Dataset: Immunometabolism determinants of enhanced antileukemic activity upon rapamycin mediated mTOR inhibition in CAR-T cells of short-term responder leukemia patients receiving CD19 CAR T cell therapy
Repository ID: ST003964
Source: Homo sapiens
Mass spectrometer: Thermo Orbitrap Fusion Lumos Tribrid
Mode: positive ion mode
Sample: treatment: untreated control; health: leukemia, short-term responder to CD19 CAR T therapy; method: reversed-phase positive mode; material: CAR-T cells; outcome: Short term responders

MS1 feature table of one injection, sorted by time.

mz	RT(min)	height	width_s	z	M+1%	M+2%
413.2157	15.01	5.7e5	51	-	-	-
421.2610	15.01	4.9e5	9	-	-	-
467.3014	15.01	4.8e5	5	-	-	-
265.2163	15.01	4.6e5	8	-	-	-
828.5511	15.01	4.5e5	5	-	-	-
340.1966	15.01	4.4e5	6	-	-	-
456.3688	15.01	4.3e5	4	-	-	-
515.2463	15.01	4.3e5	12	-	-	-
464.2490	15.01	4.1e5	15	-	-	-
649.4014	15.02	1.1e6	12	1	63	-
149.6179	15.02	9.3e5	6	-	-	-
453.3575	15.02	6.3e5	15	-	-	-
393.2999	15.02	5.9e5	52	-	-	-
439.2705	15.02	5.3e5	6	-	-	-
287.1489	15.02	4.7e5	16	-	-	-
307.1531	15.02	4.6e5	4	-	-	-
452.2859	15.02	4.0e5	4	-	-	-
100.0135	15.03	5.8e5	13	-	-	-
776.5607	15.03	5.8e5	5	-	-	-
481.2789	15.03	4.9e5	11	-	-	-
522.3273	15.03	4.6e5	12	-	-	-
549.5239	15.03	4.6e5	6	-	-	-
785.5844	15.03	4.6e5	4	-	-	-
444.3318	15.03	4.5e5	4	-	-	-
477.2305	15.03	4.3e5	15	-	-	-
221.1171	15.04	8.6e5	12	-	-	-
565.5666	15.04	8.2e5	34	-	-	-
429.3189	15.04	7.7e5	5	-	-	-
363.3106	15.04	7.6e5	6	-	-	-
442.3893	15.04	6.5e5	13	-	-	-
863.6279	15.04	5.9e5	10	-	-	-
313.2375	15.04	5.7e5	7	-	-	-
478.2648	15.04	5.2e5	9	-	-	-
530.4055	15.04	5.0e5	4	-	-	-
408.3687	15.04	4.9e5	4	-	-	-
778.5733	15.04	4.9e5	24	-	-	-
443.2634	15.04	4.2e5	26	-	-	-
244.1545	15.04	4.1e5	9	-	-	-
488.2860	15.04	4.0e5	18	-	-	-
413.1785	15.04	3.8e5	5	-	-	-
